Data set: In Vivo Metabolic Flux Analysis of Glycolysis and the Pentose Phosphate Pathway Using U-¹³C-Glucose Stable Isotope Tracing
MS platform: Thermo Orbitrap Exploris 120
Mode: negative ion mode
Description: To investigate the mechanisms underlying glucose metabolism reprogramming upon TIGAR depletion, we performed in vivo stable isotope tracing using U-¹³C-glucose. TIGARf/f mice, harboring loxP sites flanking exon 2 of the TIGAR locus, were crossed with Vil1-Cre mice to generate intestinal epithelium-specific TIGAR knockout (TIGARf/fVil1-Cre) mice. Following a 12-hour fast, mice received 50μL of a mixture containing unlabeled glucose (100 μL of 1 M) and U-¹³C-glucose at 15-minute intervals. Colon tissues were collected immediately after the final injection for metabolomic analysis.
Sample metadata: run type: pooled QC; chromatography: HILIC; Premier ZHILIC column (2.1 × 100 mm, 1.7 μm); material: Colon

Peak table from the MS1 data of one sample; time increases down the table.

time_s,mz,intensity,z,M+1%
78,152.0354,1.2e6,-,-
78,168.9894,3.9e5,-,-
78,192.0666,3.0e5,1,15
78,78.9189,2.8e5,-,-
79,401.0827,1.3e6,1,16
79,417.0566,1.0e6,1,15
79,85.0043,7.1e5,-,-
79,136.0283,3.2e5,-,-
79,477.0687,2.6e5,1,19
79,436.0172,2.3e5,-,-
79,683.1083,2.0e5,1,25
79,435.0204,5.7e5,-,-
79,307.0613,4.0e5,1,27
79,196.0087,3.8e5,-,-
79,181.9951,3.3e5,-,-
79,117.9287,3.0e5,-,-
79,370.9745,2.3e5,-,-
79,379.1007,1.0e6,1,20
79,342.9874,9.2e5,1,8
79,92.0254,9.1e5,-,-
79,124.0074,2.0e5,-,-
80,92.0254,1.0e6,1,5
80,112.0516,6.7e5,-,-
80,232.9994,6.2e5,-,-
80,136.0283,5.6e5,1,6
80,146.9660,4.9e5,-,-
80,327.9874,4.7e5,1,16
80,234.9565,1.7e6,1,5
80,309.0257,1.2e6,1,11
80,220.0088,1.1e6,1,6
80,326.9895,7.8e5,1,11
81,369.0378,5.8e5,1,15
81,121.0296,2.8e5,1,10
81,226.9276,2.3e5,-,-
81,235.9827,2.2e5,-,-
81,146.9660,5.9e5,-,-
81,227.9255,2.1e5,-,-
81,112.0517,6.9e5,-,-
81,192.9899,3.0e5,-,-
81,194.9059,2.9e5,-,-
81,112.0405,4.8e5,-,-
82,136.0284,3.6e5,-,-
82,364.9454,2.2e5,-,-
82,250.9722,6.0e5,1,8
82,251.9700,3.8e5,1,10
82,80.9169,2.1e5,-,-
82,251.0788,2.6e5,1,11
82,315.0027,2.1e5,-,-
82,217.0344,2.0e5,-,-
82,202.0723,1.9e6,1,10
82,154.9475,1.2e6,-,-
82,238.0490,6.0e5,1,11
83,112.0406,8.9e5,1,5
83,128.0355,2.6e5,-,-
83,116.9286,1.8e6,-,-
83,172.9581,8.7e5,-,-
83,178.9839,2.3e5,-,-
83,196.9945,4.2e5,-,-
83,232.9249,3.4e5,-,-
83,288.8989,2.4e5,-,-
84,141.0170,5.6e5,-,-
86,245.0780,2.3e5,1,11
86,131.0714,5.7e5,1,8
88,99.0088,3.3e5,-,-
88,117.0557,3.5e5,1,7
89,111.0088,2.2e5,-,-
89,99.0087,5.7e5,1,5
90,173.0091,9.9e5,1,6
90,153.0670,2.4e5,1,8
90,112.9880,2.1e5,-,-
90,226.9964,9.7e5,1,8
90,99.0088,7.0e5,1,4
90,290.9450,6.2e5,-,-
90,129.0194,4.3e5,1,6
90,111.0088,2.5e5,-,-
90,71.0139,2.2e5,-,-
91,142.9986,8.7e5,1,7
91,146.9660,1.3e6,-,-
92,334.9780,1.5e6,1,7
92,197.9064,9.8e5,-,-
92,217.8782,5.0e5,-,-
92,335.9758,3.5e5,-,-
92,125.8924,2.4e5,-,-
92,146.9660,1.6e6,-,-
92,389.8647,3.0e5,-,-
92,266.9152,2.4e5,-,-
92,197.9064,1.8e6,1,7
92,249.8920,9.5e5,-,-
92,106.9185,8.9e5,-,-
92,247.8984,5.4e5,-,-
92,240.9021,2.7e5,-,-
92,496.8333,2.3e5,-,-
92,231.9437,2.2e5,-,-
92,245.8864,2.1e5,-,-
93,202.0788,8.6e5,1,14
93,203.0866,5.1e5,-,-
93,161.9136,2.4e5,-,-
93,219.8753,2.3e5,-,-
93,229.9196,2.3e5,-,-
93,171.8853,8.3e5,-,-
93,173.8824,2.8e5,-,-
93,222.9521,5.6e5,-,-
93,216.8804,5.5e5,-,-
93,240.9249,2.8e5,-,-
94,236.0048,7.4e5,-,-
94,219.9775,4.2e5,-,-
94,254.0154,1.4e6,-,-
94,99.0088,9.0e5,-,-
95,173.0091,1.1e6,-,-
95,142.9986,1.0e6,1,6
95,116.9286,8.7e5,-,-
95,290.9450,6.2e5,1,4
95,129.0194,5.3e5,1,7
95,112.9876,3.0e5,-,-
95,172.9579,2.2e5,-,-
95,87.0087,2.0e5,-,-
95,226.9964,1.3e6,1,7
95,111.0088,3.3e5,-,-
95,191.0197,2.1e5,1,8
95,71.0139,3.0e5,-,-
96,99.0088,9.9e5,1,5
96,172.9579,2.2e5,-,-
96,72.9931,7.7e5,-,-
96,89.0244,3.0e5,1,5
97,112.9856,2.0e5,-,-
97,85.0295,2.0e5,-,-
97,72.9931,9.1e5,1,2
97,129.0194,4.7e5,-,-
97,100.0040,3.8e5,-,-
98,168.9894,2.3e5,-,-
99,172.9579,2.9e5,-,-
99,208.9858,1.9e5,1,8
99,236.9713,4.4e5,-,-
99,87.0451,4.6e5,-,-
99,154.9474,4.0e5,-,-
99,112.9879,2.4e5,-,-
100,235.9737,7.3e5,-,-
100,234.9758,1.1e6,-,-
100,176.0387,2.3e5,1,8
100,85.0043,8.6e5,1,2
101,141.0170,5.4e5,-,-
101,180.0336,6.1e5,1,7
102,134.8947,2.4e5,-,-
102,243.8993,3.8e5,-,-
102,79.9572,2.2e5,-,-
103,247.9959,1.2e6,1,5
103,321.0075,3.5e5,-,-
103,151.0261,3.2e5,-,-
103,546.9892,2.0e6,1,28
103,418.9403,1.5e6,-,-
103,420.9360,1.3e6,-,-
103,421.9346,8.0e5,-,-
103,164.0216,6.5e5,1,14
103,291.8892,6.0e5,-,-
103,293.8863,4.4e5,-,-
103,422.9323,3.8e5,-,-
103,446.9563,3.4e5,1,16
103,318.9082,2.6e5,-,-
103,449.9513,2.1e5,-,-
103,550.9806,2.0e5,-,-
103,279.9570,2.0e5,-,-
103,349.0257,1.7e6,1,10
103,80.9652,1.1e6,-,-
103,364.9997,5.6e5,1,9
103,134.8947,4.1e5,-,-
103,79.9573,2.8e5,-,-
103,255.9125,2.4e5,-,-
104,116.9286,7.9e5,-,-
104,152.0295,6.3e5,-,-
104,165.0141,6.5e5,-,-
104,152.0232,2.9e5,-,-
105,337.0337,3.8e5,-,-
105,103.0037,2.2e5,-,-
105,152.0232,5.3e5,1,9
105,142.9986,4.7e5,-,-
105,150.0184,2.3e5,-,-
105,186.1136,2.0e5,-,-
105,251.9515,2.0e5,1,12
106,250.9514,1.6e6,1,5
106,116.9286,1.0e6,-,-
106,236.0039,1.0e6,1,6
106,341.0154,7.1e5,1,11
106,401.0276,2.7e5,1,12
106,419.0003,2.6e5,-,-
106,419.9978,2.0e5,-,-
106,152.0232,5.8e5,-,-
106,146.9660,5.3e5,-,-
106,309.0154,4.3e5,1,11
106,89.0244,3.4e5,-,-
106,326.9881,2.1e5,1,18
106,311.9899,2.0e5,-,-
107,168.9893,2.5e5,-,-
107,117.0557,6.9e5,1,7
108,89.0244,5.7e5,1,4
108,441.0888,5.1e5,1,16
108,457.0628,2.8e5,1,18
108,283.0684,7.7e5,1,11
108,425.0627,4.9e5,1,16
108,443.0354,2.4e5,-,-
108,127.0401,2.2e5,-,-
108,349.0765,8.0e5,-,-
108,249.0075,2.9e5,1,11
109,99.0088,4.8e5,-,-
109,135.0311,9.3e5,1,7
109,633.1222,5.3e5,-,-
109,591.0740,4.8e5,-,-
109,145.0143,2.0e5,-,-
109,575.1075,1.9e5,1,43
109,558.1400,8.0e5,-,-
110,116.9286,1.0e6,-,-
110,142.9986,5.7e5,-,-
110,592.0715,5.0e5,1,41
110,863.1728,4.7e5,1,38
110,859.1543,4.0e5,1,73
110,203.0866,3.7e5,-,-
110,330.0692,8.9e5,1,11
110,803.2351,7.0e5,1,42
110,202.0788,6.5e5,1,14
110,366.9986,3.9e5,-,-
110,87.0087,1.9e6,1,5
110,268.0708,8.6e5,1,9
110,825.2173,6.5e5,1,36
110,841.1852,6.3e5,1,42
110,303.0502,4.4e5,-,-
110,683.1086,2.3e5,-,-
110,377.0714,7.8e5,1,16
110,368.0249,7.0e5,1,13
110,847.1988,3.9e5,-,-
110,661.1171,3.5e5,1,20
111,352.0510,1.5e6,1,12
111,116.9286,1.0e6,-,-
111,142.9986,5.5e5,-,-
111,325.0322,4.0e5,-,-
111,158.9391,3.0e5,-,-
111,365.0504,2.6e5,1,14
111,636.0957,2.4e5,1,29
111,393.0454,3.3e5,1,21
111,658.0877,2.4e5,1,25
111,453.0576,1.9e5,-,-
112,142.9986,4.3e5,-,-
113,165.0768,6.2e5,1,8
113,244.9979,2.2e5,-,-
114,146.9660,8.5e5,-,-
115,243.8993,4.0e5,-,-
115,219.9775,2.1e5,-,-
116,142.9986,3.8e5,-,-
118,99.0088,3.9e5,-,-
118,117.0557,4.2e5,1,7
118,147.0452,1.3e6,1,9
118,322.0609,6.6e5,1,14
118,246.0748,6.2e5,1,13
118,150.0421,2.3e5,-,-
118,445.0915,2.0e5,-,-
119,134.8947,4.7e5,-,-
119,351.1326,3.5e5,1,19
119,325.0889,3.2e5,1,14
119,249.0493,3.5e5,1,11
119,341.0314,2.2e5,1,13
119,222.0303,2.1e5,1,15
119,249.0075,3.7e5,1,8
120,150.0421,4.1e5,1,5
121,194.9058,3.3e5,-,-
122,168.8362,2.3e5,-,-
122,170.8332,3.9e5,1,6
122,144.8664,2.3e5,-,-
123,243.8993,3.4e5,-,-
123,158.9391,2.7e5,-,-
123,208.0649,2.9e5,1,11
123,117.0194,3.5e5,1,4
124,221.0304,3.4e5,1,10
124,89.0244,6.2e5,-,-
124,141.0170,6.1e5,-,-
124,283.0824,7.9e5,1,16
124,154.9474,4.5e5,-,-
124,99.0087,4.2e5,-,-
125,172.9579,3.3e5,-,-
125,89.0244,1.0e6,1,5
125,163.0611,4.0e5,-,-
125,147.0452,3.9e5,1,12
125,196.9943,2.6e5,-,-
125,85.0043,8.0e5,-,-
125,398.2660,3.8e5,1,26
125,190.0357,2.8e5,-,-
125,190.0510,2.1e5,-,-
125,73.0295,3.9e5,-,-
126,293.2082,6.5e5,1,16
126,222.1347,3.8e5,-,-
126,153.0305,3.3e5,-,-
126,337.2345,2.7e5,1,18
126,212.0904,1.4e6,1,9
126,294.1559,1.3e6,1,12
126,89.0244,1.2e6,1,5
126,163.0612,6.9e5,-,-
126,71.0139,5.6e5,-,-
126,304.1038,5.5e5,1,16
126,307.0472,4.2e5,1,10
126,190.0357,3.4e5,-,-
126,101.0244,2.3e5,-,-
126,299.1378,5.3e5,1,12
126,378.1204,4.7e5,1,17
126,202.0788,4.6e5,1,17
126,215.0649,4.5e5,1,7
126,296.1827,4.2e5,1,14
126,231.1350,3.2e5,1,16
126,112.9881,3.2e5,-,-
126,85.0295,3.1e5,-,-
126,377.1227,3.0e5,-,-
126,203.0866,2.6e5,-,-
126,449.1936,2.6e5,-,-
126,102.0197,2.3e5,-,-
126,448.1962,2.2e5,-,-
126,306.0493,2.2e5,1,15
127,359.1500,4.0e5,1,18
127,228.0644,2.4e5,1,12
127,242.1035,2.3e5,-,-
127,183.0410,2.1e5,-,-
127,246.0282,2.1e5,1,14
127,142.9986,1.2e6,-,-
127,288.0766,1.0e6,-,-
127,335.1156,4.2e5,1,15
127,253.1445,3.6e5,1,22
127,73.0295,4.3e5,-,-
127,129.0194,4.2e5,-,-
127,112.9856,3.1e5,-,-
127,209.1547,5.7e5,1,19
127,293.1757,3.4e5,1,26
128,153.0306,1.2e6,1,7
128,141.0169,6.0e5,-,-
129,223.0823,8.0e5,1,9
129,199.0379,3.4e5,1,7
129,163.0612,1.3e6,1,6
130,173.0091,8.3e5,-,-
130,166.0179,5.3e5,1,4
130,99.0087,4.8e5,-,-
130,243.1602,2.4e5,1,16
130,201.0255,2.3e5,-,-
130,226.9964,8.6e5,1,7
130,141.0170,6.5e5,-,-
130,274.0116,2.4e5,-,-
130,189.0339,8.0e5,1,4
131,155.0462,5.7e5,1,7
131,89.0244,7.3e5,1,4
131,254.0154,3.7e5,-,-
131,127.0401,3.0e5,1,6
131,71.0139,5.9e5,1,4
132,154.9474,5.0e5,-,-
132,99.0088,4.8e5,-,-
132,181.0506,2.5e5,1,12
132,172.9579,3.3e5,-,-
132,189.0669,3.2e5,1,12
132,163.8403,2.7e5,-,-
132,172.8301,2.3e5,1,12
132,146.9660,1.1e6,-,-
132,243.8993,7.3e5,-,-
132,85.0043,6.9e5,-,-
132,170.8332,4.4e5,-,-
132,386.0940,3.9e5,1,15
132,194.0492,2.8e5,1,8
132,245.8948,2.6e5,-,-
132,236.0048,2.6e5,-,-
132,146.8634,2.3e5,-,-
132,171.8853,2.0e5,-,-
133,134.8947,3.4e5,-,-
133,168.8362,2.9e5,-,-
133,165.8373,2.7e5,-,-
133,175.0877,2.0e5,1,10
133,243.0180,6.5e5,1,7
133,144.8664,3.4e5,-,-
133,190.8593,2.7e5,-,-
133,242.0783,1.6e6,1,11
133,190.0179,9.5e5,-,-
133,112.0404,6.2e5,1,6
133,372.1147,4.4e5,1,16
133,115.0149,2.0e5,-,-
134,345.0957,8.2e5,1,13
134,132.0125,8.2e5,1,6
134,109.0407,3.2e5,-,-
134,274.9956,3.0e5,-,-
134,205.0717,2.3e5,-,-
134,290.0017,2.3e5,1,11
134,216.9901,2.9e5,-,-
134,142.9986,3.2e5,-,-
135,224.9067,2.7e5,-,-
136,250.9955,6.6e5,1,5
136,134.8947,8.7e5,-,-
137,241.0385,3.1e5,1,12
137,134.8947,9.3e5,-,-
137,261.0412,2.2e5,1,13
137,99.0087,3.4e5,-,-
137,212.0904,3.4e5,1,11
137,194.9058,3.0e5,-,-
137,285.0854,2.7e5,1,16
137,225.0645,2.0e5,1,13
138,131.0907,5.9e5,1,9
138,288.0766,4.9e5,-,-
138,157.0367,8.6e5,-,-
138,196.0285,7.8e5,1,6
138,173.0091,4.0e5,-,-
139,94.9808,2.7e5,-,-
139,119.9470,2.0e5,-,-
